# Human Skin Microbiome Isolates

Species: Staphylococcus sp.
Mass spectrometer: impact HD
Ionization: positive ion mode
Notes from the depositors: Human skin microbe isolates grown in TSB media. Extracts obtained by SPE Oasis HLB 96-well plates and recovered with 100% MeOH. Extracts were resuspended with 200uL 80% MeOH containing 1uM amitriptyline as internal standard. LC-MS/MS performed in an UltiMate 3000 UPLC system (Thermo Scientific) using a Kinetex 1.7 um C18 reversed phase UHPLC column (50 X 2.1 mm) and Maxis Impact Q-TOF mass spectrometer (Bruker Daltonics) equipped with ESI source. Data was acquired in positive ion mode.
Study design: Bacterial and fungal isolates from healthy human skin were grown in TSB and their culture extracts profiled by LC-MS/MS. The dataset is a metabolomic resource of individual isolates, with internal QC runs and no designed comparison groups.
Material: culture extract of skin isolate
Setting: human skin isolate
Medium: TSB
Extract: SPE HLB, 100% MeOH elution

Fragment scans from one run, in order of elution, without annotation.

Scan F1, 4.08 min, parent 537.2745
70.0360 6
120.0569 5
129.0794 5
136.0536 5
169.1144 4
226.1409 4
263.1263 14
504.2241 8
504.7287 3
513.2313 13
513.7331 8
517.2350 3
517.7319 4
520.2383 5
521.2473 8
521.7502 4
526.2389 19
526.7380 14
527.2399 6
535.2437 100
535.3163 4
535.7463 64

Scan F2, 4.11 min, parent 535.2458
70.0364 15
84.0540 8
86.0693 5
115.0623 6
116.0469 8
120.0576 12
127.0639 5
129.0796 19
136.0525 11
155.0621 5
169.1138 14
171.0586 5
181.0795 5
197.1123 7
209.0762 4
217.1187 5
226.1385 12
245.1152 8
263.1260 34
264.1303 7
326.1594 4
389.1768 4
504.2267 5
504.7294 6
513.2310 12
513.7336 11
517.7307 5
520.2349 6
520.7409 5
521.2480 7
521.7507 5
526.2415 19
526.7415 16
527.2438 9
533.3077 6
535.2441 100

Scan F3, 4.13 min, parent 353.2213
70.0361 3
84.0530 6
98.0333 4
102.0696 3
103.0295 3
110.0475 12
112.0528 3
119.0654 3
120.0583 13
129.0802 8
130.9803 4
136.0521 3
156.0593 3
157.0802 4
159.0942 3
169.0009 3
172.1133 4
175.0990 3
175.1283 3
183.0561 5
185.1154 8
186.1116 3
197.0908 4
208.0920 4
209.1048 3
226.1422 3
229.0930 3
231.1146 3
254.1053 4
259.0351 3
259.1195 3
267.1515 3
270.1694 10
335.2098 14
351.2050 26
353.2201 100

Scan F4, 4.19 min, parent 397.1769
91.0272 1
105.0451 1
120.0569 1
132.0600 1
133.0423 5
146.0747 4
148.0918 1
158.0760 1
176.0889 12
177.0919 1
192.0836 3
202.1059 1
311.1363 4
312.1390 1
397.1765 100

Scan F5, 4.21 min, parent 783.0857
86.0693 82
101.0464 25
120.0577 39
147.0919 24
172.0530 60
199.1634 25
202.0652 21
214.1388 21
229.1046 33
243.0942 69
300.1444 22
316.1431 22
317.2093 43
330.1317 43
334.1290 27
342.1952 20
388.2479 55
428.1393 27
445.1624 51
447.2167 20
449.1996 27
458.2003 33
459.2863 53
493.7261 22
530.2573 26
541.2291 26
542.2512 28
542.7561 21
557.7576 23
558.2532 62
560.3365 100
561.3377 30
614.3003 26
657.3255 40
673.4261 72
674.4296 29

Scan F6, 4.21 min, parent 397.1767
70.0358 4
91.0276 4
105.0455 2
109.0770 2
110.0473 3
120.0575 5
129.0791 3
132.0580 4
133.0420 20
146.0759 14
147.0795 2
148.0919 4
176.0888 47
177.0907 5
184.0945 1
192.0850 11
197.1734 2
202.1055 4
311.1346 4
395.2019 2
397.1761 100

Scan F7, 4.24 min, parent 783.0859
86.0693 100
101.0463 23
120.0573 77
129.0797 27
143.0591 25
155.0606 32
171.0576 25
172.0519 53
189.0689 31
200.0866 23
243.0950 61
263.1258 30
301.1415 25
313.1060 23
317.2094 37
330.1326 37
344.1535 24
388.2479 43
415.2237 25
445.1654 26
458.1981 38
459.2888 58
530.2578 31
541.2337 26
542.2501 32
557.2623 23
558.2484 50
559.2505 32
560.3393 85
561.3422 29
614.3018 29
614.7964 36
657.3217 36
658.3175 24
673.4252 60
674.4277 26

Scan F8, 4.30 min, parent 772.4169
70.0364 27
86.0689 100
110.0447 17
120.0573 56
155.0623 33
171.0574 27
187.0518 16
189.0693 29
200.0876 22
201.1083 16
202.0669 26
214.1034 17
226.1030 18
227.0936 15
244.1178 17
263.1268 17
316.1359 19
317.2045 26
330.1330 19
388.2462 28
423.2296 22
456.2385 20
457.2350 16
458.2011 15
459.2845 20
560.3381 62
561.3439 22
570.3065 21
583.7860 16
592.7852 33
593.2895 22
593.7850 16
649.3250 17
673.4227 40
674.4251 18
683.3914 22

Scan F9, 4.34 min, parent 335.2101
84.0543 5
105.0454 3
110.0478 5
120.0573 3
129.0482 4
130.0623 3
130.9774 3
135.0579 3
135.0936 3
148.9913 5
169.0787 4
188.1276 3
206.0871 3
234.1336 3
303.1212 3
317.1983 10
333.1567 22
333.1927 6
335.2085 100

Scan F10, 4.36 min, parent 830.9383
86.0693 8
129.0802 25
188.0530 18
203.0688 5
205.0806 13
228.1554 9
231.0651 56
232.0686 8
258.0961 13
274.1088 7
286.1292 13
302.1062 46
303.1110 7
316.1560 5
333.1832 65
334.1859 12
385.2005 7
399.1276 16
417.1381 100
418.1411 19
419.1386 8
432.2561 10
502.2316 15
503.2344 5
530.2256 66
531.2286 19
532.2274 6
545.3422 5
587.3041 8
643.3121 30
644.3145 9
660.3745 5
717.3953 15
718.4001 7
730.3452 5
813.3879 6

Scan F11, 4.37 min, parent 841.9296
84.0537 7
86.0689 6
129.0796 55
159.0698 4
188.0533 7
189.0695 3
205.0832 10
228.1563 7
231.0651 40
232.0670 3
258.0944 9
263.1281 3
274.1096 5
286.1274 3
300.1461 4
302.1063 28
303.1063 5
333.1831 40
334.1859 9
365.1752 6
399.1260 11
417.1385 52
418.1389 12
419.1365 4
439.1215 5
502.2295 8
530.2253 27
531.2290 6
535.2806 3
643.3101 10
644.3131 5
739.3743 4
749.3874 4
832.9229 3
836.4603 6
841.9294 100

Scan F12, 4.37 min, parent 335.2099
105.0462 13
107.0637 5
110.0481 15
129.0799 10
130.9776 15
136.0537 8
148.9902 10
150.9896 5
167.0865 5
169.0028 5
187.0098 5
317.2074 9
333.1541 10
333.1949 9
335.2091 100

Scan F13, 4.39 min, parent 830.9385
86.0695 9
129.0798 30
188.0537 16
203.0690 5
205.0809 12
228.1568 8
231.0647 62
232.0676 8
258.0949 16
274.1096 9
284.1481 5
286.1296 10
302.1065 45
303.1098 7
316.1549 5
333.1829 64
334.1858 12
385.2021 8
399.1276 21
417.1379 100
418.1420 19
419.1385 8
432.2533 9
502.2293 15
503.2314 5
530.2256 62
531.2280 17
532.2293 6
569.2881 5
587.3026 5
643.3116 29
644.3127 11
660.3728 5
717.3958 14
718.3979 7
730.3468 4

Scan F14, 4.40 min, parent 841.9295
84.0534 9
86.0689 11
129.0798 52
155.0594 6
171.0589 4
188.0546 12
203.0687 5
205.0810 8
228.1548 8
231.0651 49
258.0964 7
263.1230 6
274.1126 6
286.1282 5
302.1060 30
303.1081 6
316.1570 7
333.1841 55
334.1849 14
399.1253 9
400.1269 5
417.1373 55
418.1389 11
419.1357 5
439.1204 6
502.2282 8
530.2261 30
531.2280 9
535.2793 4
545.3447 4
549.2584 4
643.3151 10
644.0055 5
749.3851 5
836.4517 9
841.9278 100

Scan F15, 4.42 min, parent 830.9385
70.0366 9
86.0695 15
120.0572 9
129.0793 35
155.0618 9
159.0723 6
171.0567 11
188.0525 15
203.0668 7
205.0800 11
231.0654 68
232.0674 10
244.1128 8
258.0969 23
263.1259 7
274.1098 14
286.1284 11
302.1070 49
303.1088 8
333.1821 56
334.1823 9
341.1722 15
342.1754 8
399.1301 18
417.1371 100
418.1431 20
419.1383 9
432.2553 7
502.2295 16
530.2238 57
531.2319 13
532.2225 9
587.2966 9
643.3113 24
644.3112 9
717.3947 14

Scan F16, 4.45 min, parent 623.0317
125.9689 4
269.9248 5
287.9361 5
289.9323 7
290.9167 5
291.9275 5
311.9377 4
329.9487 4
331.9447 14
333.9399 4
351.9513 10
352.9384 3
353.9469 6
373.9565 5
391.9672 4
393.9642 23
395.9596 4
413.9710 16
415.9663 15
455.9827 20
457.9790 7
475.9895 24
477.9856 38
478.9806 4
540.0040 100
541.0070 10
558.0146 32
623.0314 88

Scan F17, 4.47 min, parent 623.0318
125.9686 4
269.9247 5
287.9365 5
289.9323 8
290.9169 5
291.9284 5
309.9414 3
311.9379 4
329.9479 5
331.9445 14
333.9404 5
349.9573 4
351.9519 11
352.9371 4
353.9477 5
373.9568 5
393.9642 24
395.9602 4
411.9765 3
413.9708 16
415.9665 14
455.9831 22
457.9791 6
475.9893 24
477.9855 40
478.9847 4
540.0037 100
541.0062 10
558.0148 35
623.0319 86

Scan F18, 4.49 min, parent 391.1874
70.0364 6
84.0539 6
110.0454 6
120.0560 4
129.0801 7
130.9781 8
138.9989 4
152.9809 4
154.9947 6
162.0816 3
179.0342 6
179.0882 4
181.0495 5
195.0292 6
195.0678 7
197.1130 6
210.0518 4
211.0620 39
212.0648 7
227.0553 9
235.1069 4
239.0837 4
259.1082 4
279.0523 4
303.0942 4
318.1170 13
319.1237 6
335.1219 22
336.1261 3
359.1609 51
360.1626 19
374.1822 100
375.1887 22
376.1825 10
389.2182 9
391.1882 74

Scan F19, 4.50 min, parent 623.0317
125.9686 4
269.9249 5
287.9373 4
289.9315 8
290.9164 6
291.9270 4
309.9417 4
311.9387 4
329.9503 4
331.9447 14
333.9392 5
349.9559 4
351.9528 10
353.9471 5
373.9567 4
391.9690 4
393.9637 25
395.9608 4
413.9714 15
415.9663 15
455.9829 21
457.9788 6
475.9891 24
477.9854 40
478.9825 4
540.0039 100
541.0066 11
558.0153 34
559.0169 4
623.0316 91

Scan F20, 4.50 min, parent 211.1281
70.0357 49
72.0163 8
72.0539 6
84.0517 5
86.0692 24
92.9937 8
98.0343 100
105.0443 5
112.0017 7
114.0680 27
123.0024 6
126.0557 6
126.1051 6
127.0621 9
137.0479 6
138.1055 74
139.1076 6
148.9930 4
153.0461 20
154.0533 67
155.0580 9
155.1334 12
166.1103 7
183.1305 39
185.0517 5
194.0994 9
211.1273 69

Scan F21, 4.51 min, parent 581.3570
70.0360 17
86.0687 9
110.0466 13
120.0580 9
129.0790 24
136.0541 11
136.0894 14
143.0621 14
145.0805 16
155.0652 16
157.0816 11
162.0733 8
169.1147 15
171.0581 8
171.0991 7
181.0820 10
182.0995 100
183.1027 17
197.1128 10
209.0770 8
209.1152 16
211.1303 13
213.1036 8
223.1327 21
226.1426 16
233.1194 12
234.0973 13
251.1291 27
253.1444 11
263.1251 24
266.1423 14
269.1432 8
395.1961 9
432.2494 14
437.1920 9
579.3442 9

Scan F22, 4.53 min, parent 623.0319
125.9688 4
269.9245 5
287.9355 4
289.9326 7
290.9166 4
291.9277 4
329.9496 4
331.9450 13
333.9406 4
351.9516 10
353.9480 5
373.9566 5
391.9677 4
393.9641 24
395.9618 4
413.9710 15
415.9660 13
455.9825 21
457.9785 6
475.9903 24
477.9854 40
478.9819 4
540.0038 100
541.0067 10
558.0148 33
623.0317 86

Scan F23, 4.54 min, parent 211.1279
70.0361 63
79.0263 5
86.0688 28
98.0344 76
99.0355 6
114.0674 34
125.0481 6
127.0647 14
130.9792 11
138.1061 78
140.1215 9
153.0454 7
154.0532 100
155.0546 7
155.1350 8
166.1016 6
183.1303 27
209.1103 6
211.1285 77

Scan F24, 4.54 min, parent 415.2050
91.0279 4
107.0610 11
119.0619 100
120.0655 13
135.0582 13

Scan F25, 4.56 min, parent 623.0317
125.9686 4
269.9241 4
287.9365 4
289.9320 8
290.9159 4
291.9268 4
329.9483 4
331.9454 12
333.9405 4
351.9527 8
353.9482 4
373.9566 4
393.9639 23
395.9600 4
413.9708 15
415.9665 14
455.9825 19
457.9800 6
475.9895 23
477.9854 39
478.9848 4
540.0034 100
541.0058 10
558.0146 30
623.0319 94

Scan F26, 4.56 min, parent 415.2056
91.0277 4
107.0607 9
119.0621 100
120.0656 13
133.0422 3
135.0583 13

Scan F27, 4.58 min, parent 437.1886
70.0365 3
110.0463 2
120.0572 3
129.0822 3
303.1095 3
375.1942 4
397.1737 58
398.1775 11
399.1754 2
415.1862 13
416.1865 4
437.1880 100

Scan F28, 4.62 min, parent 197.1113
70.0371 42
72.0519 21
72.9078 6
77.0110 9
92.9922 5
95.0240 11
98.0339 58
98.9492 17
100.0483 6
112.0016 6
116.9618 11
121.0040 14
123.0642 8
124.0887 46
130.9784 5
134.9761 6
137.0484 8
141.1162 8
152.0859 7
153.0448 21
154.0526 100
155.0558 5
169.1142 24
172.0580 5
180.0826 7
195.0924 9
197.1108 34

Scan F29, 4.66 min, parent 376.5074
70.0360 4
84.0537 5
110.0469 7
112.9667 6
120.0599 6
129.0803 7
130.9790 25
148.9911 11
154.9956 6
156.0569 3
167.0052 8
179.0361 3
211.0643 17
223.0332 10
263.0615 3
318.2314 9
319.1247 10
343.1646 36
344.1636 10
358.1890 100
359.1918 26
360.1884 6

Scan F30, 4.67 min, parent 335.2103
110.0474 12
120.0540 6
148.9912 10
150.9851 9
167.0051 8
333.1886 8
335.2083 100

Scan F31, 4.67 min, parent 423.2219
82.0366 4
84.0534 3
98.9500 7
110.0449 3
112.9676 4
113.0587 4
120.0570 9
129.0783 6
130.9791 33
133.0419 11
134.9726 4
146.0759 6
148.9910 25
167.0021 10
176.0872 5
176.1227 4
186.1103 3
192.0854 5
204.1219 100
205.1254 19
211.1309 5
218.1362 6
266.1157 6
290.9166 3
331.9464 4
393.9621 4
413.9732 4
415.9650 3
423.2218 3

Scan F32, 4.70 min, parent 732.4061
70.0358 26
86.0706 18
101.0449 26
102.0300 37
115.0627 89
116.0648 11
120.0579 11
127.0632 17
129.0791 12
130.9800 15
136.0538 59
141.0809 12
148.9902 13
169.0760 12
169.1121 11
198.1059 23
226.1029 100
227.0864 11
231.0828 17
249.1471 20
254.2345 30
263.1236 11
297.1444 11
302.1202 12
356.2758 28
384.2659 45
385.2766 11
389.1740 23
540.7698 17
541.2671 10
579.2755 15
620.3125 14
622.0250 35
637.3354 11
644.0145 71
732.4047 18

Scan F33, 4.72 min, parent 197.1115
65.0122 6
70.0356 47
72.0518 11
77.0105 13
78.0136 6
91.0271 35
95.0229 12
98.0342 33
98.9490 17
100.0526 8
105.0084 84
112.0014 5
112.9671 5
116.9619 7
119.0255 41
124.0891 43
126.0540 10
132.9374 6
137.0507 12
141.1165 15
152.0848 5
153.0448 12
154.0534 100
169.1134 22
195.0974 9
197.1117 38

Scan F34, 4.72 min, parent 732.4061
70.0363 37
86.0709 23
102.0301 36
115.0619 61
120.0583 16
129.0797 16
130.9793 45
136.0540 65
141.0798 12
143.0939 12
148.9930 27
155.0603 12
169.1129 13
189.0685 12
198.1093 19
226.1034 86
227.0838 12
227.1063 20
249.1439 22
254.2331 17
263.1239 17
272.2440 14
302.1271 13
356.2691 17
377.0099 36
384.2670 31
532.7584 12
573.3288 12
581.8422 11
582.3365 16
620.3234 19
622.0284 73
622.3018 12
644.0113 100
645.0179 16
732.4012 23

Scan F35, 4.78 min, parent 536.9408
70.0364 34
84.0529 11
110.0457 9
116.0470 9
119.0257 8
120.0575 20
129.0794 25
130.9778 8
136.0541 18
155.0623 8
169.1138 29
181.0801 9
209.0759 8
217.1177 11
226.1422 16
227.1426 10
240.1187 9
245.1172 14
263.1277 67
264.1224 10
267.1170 6
323.1493 7
326.1624 12
355.1900 6
360.1879 6
371.1627 6
371.2000 8
373.2158 10
389.1744 12
389.2130 12
405.1555 8
423.1752 8
461.1822 100
462.1819 15
479.1939 39
534.3813 11

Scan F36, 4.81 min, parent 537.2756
70.0361 11
84.0543 5
86.0683 5
110.0449 8
120.0566 5
129.0793 30
130.0278 6
136.0531 10
143.0965 5
167.0053 4
169.1157 12
171.0949 7
197.1120 6
217.1179 8
226.1380 9
245.1165 7
263.1237 48
264.1273 9
326.1592 4
351.1165 5
372.1738 6
376.1592 5
389.1836 8
389.2184 5
405.1526 9
423.1693 7
423.2203 5
443.1672 13
444.1700 5
461.1845 100
462.1876 28
463.1803 7
479.1980 32
480.2047 6
534.3757 8
535.3221 5

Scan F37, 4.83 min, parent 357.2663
71.0562 6
81.0408 4
84.0182 26
101.0445 4
110.0458 5
110.0823 5
129.0427 18
130.0273 100
130.9765 5
131.0302 11
132.0791 21
141.1035 5
147.0559 19
147.0919 4
165.0367 5
228.2159 9
255.2178 18

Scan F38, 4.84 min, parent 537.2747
70.0372 8
84.0541 15
120.0574 16
127.0625 6
129.0797 14
130.9787 8
136.0530 11
155.0608 11
163.0898 5
166.0664 7
171.0557 8
195.0944 6
197.1147 10
211.0916 6
217.1156 5
218.1221 5
226.1375 13
227.0858 7
240.1206 8
245.1105 8
263.1260 46
264.1291 13
299.1636 5
326.1614 5
372.1646 5
389.1771 9
405.1605 6
423.1652 6
443.1713 11
461.1848 100
462.1902 22
463.1835 8
479.1950 25
534.3751 13
535.3232 5
535.3798 6

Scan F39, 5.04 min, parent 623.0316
125.9687 4
269.9245 5
287.9362 5
289.9316 8
290.9146 5
291.9269 4
311.9376 4
329.9483 4
331.9449 15
333.9416 4
349.9557 3
351.9510 10
352.9361 4
353.9471 5
373.9562 5
393.9639 24
395.9604 4
413.9703 17
415.9668 13
455.9824 21
457.9783 7
475.9898 25
477.9857 39
478.9795 4
540.0034 100
541.0058 9
558.0148 34
559.0171 3
623.0309 81

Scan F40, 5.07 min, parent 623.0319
125.9682 4
245.9238 4
269.9248 5
274.9205 4
287.9365 5
289.9333 8
290.9168 5
291.9278 5
311.9375 4
329.9495 4
331.9441 15
333.9400 5
349.9558 4
351.9520 9
353.9480 5
373.9572 5
391.9681 3
393.9641 25
395.9592 5
411.9740 3
413.9709 14
415.9667 13
455.9831 20
457.9787 7
475.9903 25
477.9856 37
478.9791 4
540.0037 100
541.0056 9
558.0145 34
623.0312 81
